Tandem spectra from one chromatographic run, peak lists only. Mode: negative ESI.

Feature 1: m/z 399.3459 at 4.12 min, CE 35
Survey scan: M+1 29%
DOMINANT (over 60%): 399.346
MINOR (5 to 25%): 342.784 / 333.823 / 228.872 / 72.993

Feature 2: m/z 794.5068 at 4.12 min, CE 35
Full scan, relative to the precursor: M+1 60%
DOMINANT (over 60%): 794.506
MINOR (5 to 25%): 728.803 / 699.073 / 665.574 / 541.180 / 336.139 / 325.912 / 265.835 / 204.204 / 137.921
TRACE (up to 5%): 105.065 / 97.933

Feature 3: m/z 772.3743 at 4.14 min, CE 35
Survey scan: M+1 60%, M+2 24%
DOMINANT (over 60%): 726.479 / 594.383 / 158.975 / 100.933
MAJOR (25 to 60%): 681.308 / 462.283 / 442.119 / 431.395 / 367.317 / 233.282 / 115.920

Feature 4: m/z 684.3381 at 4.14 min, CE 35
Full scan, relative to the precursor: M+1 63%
DOMINANT (over 60%): 112.985
MAJOR (25 to 60%): 506.320 / 369.267 / 361.120 / 346.417 / 320.872 / 173.178 / 126.848 / 105.847

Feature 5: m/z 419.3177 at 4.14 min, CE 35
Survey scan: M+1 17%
DOMINANT (over 60%): 148.956 / 89.024
MAJOR (25 to 60%): 357.281 / 177.196 / 138.866 / 125.029
MINOR (5 to 25%): 247.901

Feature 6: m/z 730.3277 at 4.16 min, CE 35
DOMINANT (over 60%): 684.434 / 594.385 / 462.289
MAJOR (25 to 60%): 552.338 / 506.295 / 158.975 / 100.934
MINOR (5 to 25%): 634.050 / 579.868 / 319.354 / 313.217 / 308.076 / 276.178 / 189.073 / 170.934 / 161.083 / 153.016 / 134.091 / 125.000

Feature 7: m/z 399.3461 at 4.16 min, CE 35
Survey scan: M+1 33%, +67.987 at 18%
DOMINANT (over 60%): 399.346
MINOR (5 to 25%): 272.342 / 223.055 / 151.071 / 75.008
TRACE (up to 5%): 127.170 / 107.135 / 95.124

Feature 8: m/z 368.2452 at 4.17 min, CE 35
DOMINANT (over 60%): 324.091
MAJOR (25 to 60%): 296.097 / 224.076
MINOR (5 to 25%): 219.107 / 181.036 / 146.180 / 138.075 / 104.005 / 102.105

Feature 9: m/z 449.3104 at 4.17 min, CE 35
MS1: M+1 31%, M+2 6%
DOMINANT (over 60%): 383.351
MAJOR (25 to 60%): 337.346
MINOR (5 to 25%): 413.084 / 329.287 / 284.339 / 260.256 / 181.158 / 177.069 / 124.975 / 105.003

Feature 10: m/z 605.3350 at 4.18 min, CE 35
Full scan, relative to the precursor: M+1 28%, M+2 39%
DOMINANT (over 60%): 158.975 / 100.933
MAJOR (25 to 60%): 115.920
MINOR (5 to 25%): 350.033 / 237.260 / 180.225 / 75.920

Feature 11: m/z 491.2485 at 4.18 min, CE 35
DOMINANT (over 60%): 158.975 / 100.933
MAJOR (25 to 60%): 115.920
MINOR (5 to 25%): 331.267 / 308.385 / 95.924 / 87.961 / 85.057 / 69.966

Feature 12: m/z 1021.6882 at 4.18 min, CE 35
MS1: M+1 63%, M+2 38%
DOMINANT (over 60%): 931.656 / 887.631
MAJOR (25 to 60%): 975.677 / 905.164 / 289.995 / 235.817 / 223.823 / 214.854 / 188.182 / 149.823 / 100.908

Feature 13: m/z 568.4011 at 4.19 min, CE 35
DOMINANT (over 60%): 383.352
MAJOR (25 to 60%): 337.347
MINOR (5 to 25%): 392.114 / 323.091 / 287.750 / 270.170 / 221.932 / 171.072 / 154.946 / 119.032 / 100.937 / 78.963

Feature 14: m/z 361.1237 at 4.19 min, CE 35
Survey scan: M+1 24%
DOMINANT (over 60%): 61.988
MINOR (5 to 25%): 301.750 / 267.271 / 200.952 / 84.018 / 72.095 / 64.004 / 62.056

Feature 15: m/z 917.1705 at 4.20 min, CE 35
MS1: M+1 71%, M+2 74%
DOMINANT (over 60%): 100.933
MAJOR (25 to 60%): 601.448 / 560.421 / 550.587 / 501.889 / 469.354 / 452.386 / 193.802 / 177.190 / 175.014 / 166.969 / 158.974 / 155.830 / 126.138 / 115.920 / 111.907 / 104.964

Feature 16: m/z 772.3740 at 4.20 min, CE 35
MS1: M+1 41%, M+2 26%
DOMINANT (over 60%): 594.380 / 158.975 / 100.933
MAJOR (25 to 60%): 758.284 / 726.475 / 462.284 / 420.150 / 345.375 / 320.327 / 263.186 / 251.999 / 179.031 / 115.920 / 107.130
MINOR (5 to 25%): 124.959 / 118.933 / 86.057 / 85.918

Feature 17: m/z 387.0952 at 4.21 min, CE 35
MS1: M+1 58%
DOMINANT (over 60%): 165.040 / 112.985
MAJOR (25 to 60%): 146.043 / 138.156 / 124.941

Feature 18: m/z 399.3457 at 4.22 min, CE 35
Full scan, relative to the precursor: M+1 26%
DOMINANT (over 60%): 399.346
MINOR (5 to 25%): 360.919 / 329.329 / 264.257 / 185.150 / 125.023 / 75.008

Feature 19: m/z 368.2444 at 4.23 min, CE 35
DOMINANT (over 60%): 324.091
MAJOR (25 to 60%): 296.097 / 268.066 / 224.076 / 199.044
MINOR (5 to 25%): 264.034 / 183.049 / 165.822

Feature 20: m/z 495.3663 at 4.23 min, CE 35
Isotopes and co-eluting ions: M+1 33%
DOMINANT (over 60%): 180.078
MAJOR (25 to 60%): 495.368 / 427.895 / 226.023 / 85.089 / 76.978

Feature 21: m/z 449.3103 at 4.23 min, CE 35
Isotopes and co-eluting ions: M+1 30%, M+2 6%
DOMINANT (over 60%): 383.351 / 173.403
MAJOR (25 to 60%): 337.346 / 173.412
MINOR (5 to 25%): 331.220 / 264.539 / 151.710 / 106.360 / 103.375 / 81.523

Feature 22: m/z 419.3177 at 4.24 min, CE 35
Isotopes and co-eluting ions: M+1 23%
DOMINANT (over 60%): 89.024
MAJOR (25 to 60%): 402.681 / 382.886 / 284.930 / 148.956 / 137.880 / 126.891
MINOR (5 to 25%): 131.821 / 127.141

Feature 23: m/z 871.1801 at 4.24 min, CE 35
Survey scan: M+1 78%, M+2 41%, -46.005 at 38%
DOMINANT (over 60%): 704.676 / 695.052 / 328.660 / 320.873 / 242.801 / 212.758 / 125.074 / 112.985
MAJOR (25 to 60%): 127.041 / 114.890 / 101.911 / 94.911 / 94.123

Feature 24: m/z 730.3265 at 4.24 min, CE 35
DOMINANT (over 60%): 684.435 / 594.384 / 552.339 / 462.288 / 100.934
MAJOR (25 to 60%): 158.975 / 121.157 / 115.921
MINOR (5 to 25%): 375.932 / 259.291 / 135.870

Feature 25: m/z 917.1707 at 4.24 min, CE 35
DOMINANT (over 60%): 158.975 / 100.933
MAJOR (25 to 60%): 422.912 / 373.750 / 159.137 / 115.920
MINOR (5 to 25%): 477.707 / 135.073 / 134.871 / 119.058 / 109.025 / 105.903 / 102.964

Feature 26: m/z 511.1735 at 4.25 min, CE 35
DOMINANT (over 60%): 333.072
MAJOR (25 to 60%): 465.168 / 260.883 / 238.930 / 112.985 / 102.956
MINOR (5 to 25%): 478.533 / 358.277 / 335.984 / 198.845 / 194.090

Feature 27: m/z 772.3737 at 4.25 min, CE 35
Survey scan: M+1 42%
DOMINANT (over 60%): 594.382 / 158.975
MAJOR (25 to 60%): 726.478 / 678.760 / 548.741 / 462.284 / 419.677 / 302.032 / 129.947 / 115.920 / 100.933
MINOR (5 to 25%): 113.892 / 87.961

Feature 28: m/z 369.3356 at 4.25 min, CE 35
DOMINANT (over 60%): 369.335
MAJOR (25 to 60%): 325.095 / 323.331 / 297.098 / 164.926
MINOR (5 to 25%): 137.840 / 86.995

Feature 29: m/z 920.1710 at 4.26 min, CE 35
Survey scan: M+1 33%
DOMINANT (over 60%): 903.322 / 847.267 / 799.215 / 768.668 / 524.183 / 511.572 / 292.689 / 198.811 / 174.166 / 158.974 / 157.132
MAJOR (25 to 60%): 133.050 / 100.933 / 100.112 / 93.887

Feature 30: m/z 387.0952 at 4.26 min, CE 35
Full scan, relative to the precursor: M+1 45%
DOMINANT (over 60%): 173.405
MINOR (5 to 25%): 294.645 / 181.250 / 165.040 / 125.946 / 108.997 / 85.492 / 75.370 / 73.818 / 72.603 / 63.257 / 62.321

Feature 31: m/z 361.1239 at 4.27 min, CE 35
DOMINANT (over 60%): 61.988
MINOR (5 to 25%): 250.275 / 204.240 / 201.019 / 181.093 / 95.009 / 92.958

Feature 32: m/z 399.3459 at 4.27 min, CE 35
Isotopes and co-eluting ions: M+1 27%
DOMINANT (over 60%): 399.346
MINOR (5 to 25%): 248.781 / 227.917 / 199.113 / 137.051 / 132.138 / 111.890 / 98.090 / 75.008 / 65.898

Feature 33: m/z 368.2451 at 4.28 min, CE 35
DOMINANT (over 60%): 324.091 / 296.096 / 224.076
MAJOR (25 to 60%): 199.044
MINOR (5 to 25%): 340.740 / 217.242 / 91.102 / 73.985

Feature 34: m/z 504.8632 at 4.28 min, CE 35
DOMINANT (over 60%): 459.322 / 389.292 / 372.223 / 347.961 / 328.141 / 269.128 / 184.982 / 174.956 / 164.011 / 158.846 / 90.925 / 85.047 / 80.969 / 78.105 / 75.019

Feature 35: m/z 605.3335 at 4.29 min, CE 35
DOMINANT (over 60%): 158.975 / 100.933
MAJOR (25 to 60%): 115.920
MINOR (5 to 25%): 571.320 / 507.089 / 450.783 / 246.875 / 105.018

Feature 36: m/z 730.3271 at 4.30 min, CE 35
DOMINANT (over 60%): 684.435 / 552.339 / 462.288 / 158.975
MAJOR (25 to 60%): 720.162 / 693.139 / 675.844 / 594.384 / 370.920 / 337.973 / 163.994 / 100.933

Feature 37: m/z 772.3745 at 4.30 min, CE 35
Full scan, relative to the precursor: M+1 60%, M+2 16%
DOMINANT (over 60%): 594.380 / 462.284 / 158.975 / 100.933
MAJOR (25 to 60%): 683.407 / 578.870 / 533.282 / 247.014 / 173.039 / 115.920
MINOR (5 to 25%): 95.957 / 95.939

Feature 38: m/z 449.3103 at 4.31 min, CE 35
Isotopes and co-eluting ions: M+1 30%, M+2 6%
DOMINANT (over 60%): 383.351
MAJOR (25 to 60%): 337.346
MINOR (5 to 25%): 318.298 / 281.020 / 275.073 / 265.164 / 243.215 / 203.168 / 196.190 / 125.044 / 119.119 / 96.021 / 69.915

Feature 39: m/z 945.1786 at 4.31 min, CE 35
DOMINANT (over 60%): 931.482 / 826.975 / 760.625 / 323.063 / 167.137 / 141.885
MAJOR (25 to 60%): 114.860

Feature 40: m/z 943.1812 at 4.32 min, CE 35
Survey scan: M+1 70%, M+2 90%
DOMINANT (over 60%): 824.979 / 824.870 / 816.404 / 494.348 / 410.780 / 408.843 / 358.651 / 269.124 / 227.765 / 185.164 / 183.871 / 180.113 / 154.984 / 151.162 / 147.100 / 143.960
MAJOR (25 to 60%): 112.034

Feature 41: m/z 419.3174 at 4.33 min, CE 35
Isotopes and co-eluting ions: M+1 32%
DOMINANT (over 60%): 89.024
MAJOR (25 to 60%): 357.281 / 314.244 / 228.026 / 225.818 / 148.956 / 97.864 / 81.914 / 79.869

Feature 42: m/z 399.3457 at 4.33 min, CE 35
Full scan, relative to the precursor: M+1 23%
DOMINANT (over 60%): 399.346
MINOR (5 to 25%): 388.969 / 263.997 / 191.144 / 185.822 / 72.993

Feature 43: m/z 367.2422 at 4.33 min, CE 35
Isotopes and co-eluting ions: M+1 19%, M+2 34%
DOMINANT (over 60%): 324.091 / 296.096 / 224.076
MAJOR (25 to 60%): 199.045
MINOR (5 to 25%): 345.689 / 288.193 / 275.320 / 228.152 / 194.825

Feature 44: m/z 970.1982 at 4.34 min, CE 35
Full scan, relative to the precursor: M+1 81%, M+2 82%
DOMINANT (over 60%): 490.055 / 451.546 / 371.425 / 252.117 / 161.810 / 125.115
MAJOR (25 to 60%): 145.853 / 103.984

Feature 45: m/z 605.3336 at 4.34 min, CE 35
DOMINANT (over 60%): 158.975 / 100.933
MAJOR (25 to 60%): 115.920
MINOR (5 to 25%): 294.247 / 285.206 / 276.718 / 271.906 / 192.140 / 178.106 / 154.906 / 91.104

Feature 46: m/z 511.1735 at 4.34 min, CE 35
DOMINANT (over 60%): 465.169 / 333.072 / 102.956
MAJOR (25 to 60%): 456.202 / 328.869 / 315.059 / 267.003 / 260.882 / 238.930 / 170.943 / 137.066 / 91.914 / 74.911

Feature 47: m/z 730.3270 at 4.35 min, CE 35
DOMINANT (over 60%): 684.437 / 552.337 / 462.288 / 158.976 / 100.934
MAJOR (25 to 60%): 623.826 / 594.380 / 417.401 / 141.001 / 127.900 / 115.921 / 99.858 / 82.874
MINOR (5 to 25%): 223.755 / 125.835

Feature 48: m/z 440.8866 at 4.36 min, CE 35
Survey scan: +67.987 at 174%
DOMINANT (over 60%): 174.955
MAJOR (25 to 60%): 304.912 / 243.903 / 208.217 / 172.070 / 146.960 / 121.868 / 73.063

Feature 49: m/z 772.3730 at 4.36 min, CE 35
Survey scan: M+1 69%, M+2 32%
DOMINANT (over 60%): 594.381 / 462.284 / 158.974 / 100.933
MAJOR (25 to 60%): 634.162 / 617.967 / 512.389 / 490.937 / 419.482 / 228.853 / 148.928 / 115.920

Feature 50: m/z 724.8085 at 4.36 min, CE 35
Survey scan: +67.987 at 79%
DOMINANT (over 60%): 520.849 / 316.888 / 313.101 / 231.185 / 146.991 / 112.985

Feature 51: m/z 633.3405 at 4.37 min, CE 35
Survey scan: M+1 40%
DOMINANT (over 60%): 629.090 / 614.128 / 411.825 / 407.849 / 295.015 / 282.099 / 266.839

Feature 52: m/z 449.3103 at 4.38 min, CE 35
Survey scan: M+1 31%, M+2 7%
DOMINANT (over 60%): 383.352
MAJOR (25 to 60%): 337.346
MINOR (5 to 25%): 428.992 / 311.145 / 268.028 / 138.124 / 88.006 / 73.970

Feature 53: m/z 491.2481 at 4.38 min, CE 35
DOMINANT (over 60%): 158.975 / 100.933
MAJOR (25 to 60%): 115.920
MINOR (5 to 25%): 445.352 / 396.307 / 351.132 / 331.266 / 222.031 / 115.005 / 109.862

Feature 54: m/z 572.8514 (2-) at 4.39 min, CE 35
DOMINANT (over 60%): 173.404 / 147.309
MAJOR (25 to 60%): 147.328 / 147.319 / 147.300
MINOR (5 to 25%): 942.931 / 769.209 / 731.437 / 480.297 / 401.924 / 370.223 / 245.838 / 230.771 / 223.318 / 207.325 / 158.587 / 157.378 / 147.336 / 147.290 / 142.901 / 112.804 / 108.853

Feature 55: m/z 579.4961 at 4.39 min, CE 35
DOMINANT (over 60%): 579.498 / 324.293 / 102.956
MAJOR (25 to 60%): 297.242 / 158.850 / 125.082 / 104.052

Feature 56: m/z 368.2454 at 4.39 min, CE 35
DOMINANT (over 60%): 324.092
MAJOR (25 to 60%): 296.096 / 224.076
MINOR (5 to 25%): 269.180 / 253.198 / 238.071 / 199.044 / 161.146 / 153.012 / 79.912

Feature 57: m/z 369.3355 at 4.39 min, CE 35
DOMINANT (over 60%): 369.335
MAJOR (25 to 60%): 325.094 / 323.330 / 254.925 / 239.846 / 188.801 / 164.927 / 154.958 / 152.173 / 115.087 / 102.053

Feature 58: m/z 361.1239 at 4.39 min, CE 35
DOMINANT (over 60%): 61.988
MAJOR (25 to 60%): 173.407 / 147.314
MINOR (5 to 25%): 211.484 / 151.869 / 147.342 / 147.333 / 147.324 / 147.304 / 147.296 / 147.286 / 127.612 / 78.982 / 69.174 / 67.620 / 67.330 / 64.747 / 62.572

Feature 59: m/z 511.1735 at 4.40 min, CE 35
DOMINANT (over 60%): 465.168 / 333.073 / 102.956
MAJOR (25 to 60%): 315.060 / 300.938 / 238.930 / 216.990 / 70.062
MINOR (5 to 25%): 210.042

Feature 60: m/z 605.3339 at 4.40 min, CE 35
DOMINANT (over 60%): 158.974 / 100.933
MAJOR (25 to 60%): 115.920
MINOR (5 to 25%): 602.810 / 494.713 / 336.366 / 220.041 / 112.985 / 106.994 / 102.936 / 95.014

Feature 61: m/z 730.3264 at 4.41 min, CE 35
DOMINANT (over 60%): 684.433 / 594.380 / 552.338 / 462.287 / 158.975 / 100.934
MAJOR (25 to 60%): 657.800 / 634.013 / 512.303 / 299.163 / 291.138 / 188.798 / 186.892 / 125.049 / 115.113 / 106.072

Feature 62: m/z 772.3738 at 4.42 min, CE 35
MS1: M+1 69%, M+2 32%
DOMINANT (over 60%): 158.975
MAJOR (25 to 60%): 727.480 / 595.383 / 420.039 / 283.112 / 245.721 / 204.972 / 192.934 / 174.134 / 148.946 / 140.013 / 124.983 / 100.933
MINOR (5 to 25%): 92.882

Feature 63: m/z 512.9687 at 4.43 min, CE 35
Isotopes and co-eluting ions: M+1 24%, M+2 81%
DOMINANT (over 60%): 512.969 / 386.057
MINOR (5 to 25%): 433.058 / 376.129 / 371.726 / 363.980 / 240.926 / 200.187 / 196.859 / 167.808 / 161.838 / 132.867 / 126.909 / 78.948 / 70.073

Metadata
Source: Homo sapiens
Mass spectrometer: Obitrap ID-X Tribrid
Method: HILIC, negative ESI, metabolomics
Time: 790 days post-mortem
Material: tibial bone
Clinical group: deceased body donor
Decomposition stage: Skeletonised
Title: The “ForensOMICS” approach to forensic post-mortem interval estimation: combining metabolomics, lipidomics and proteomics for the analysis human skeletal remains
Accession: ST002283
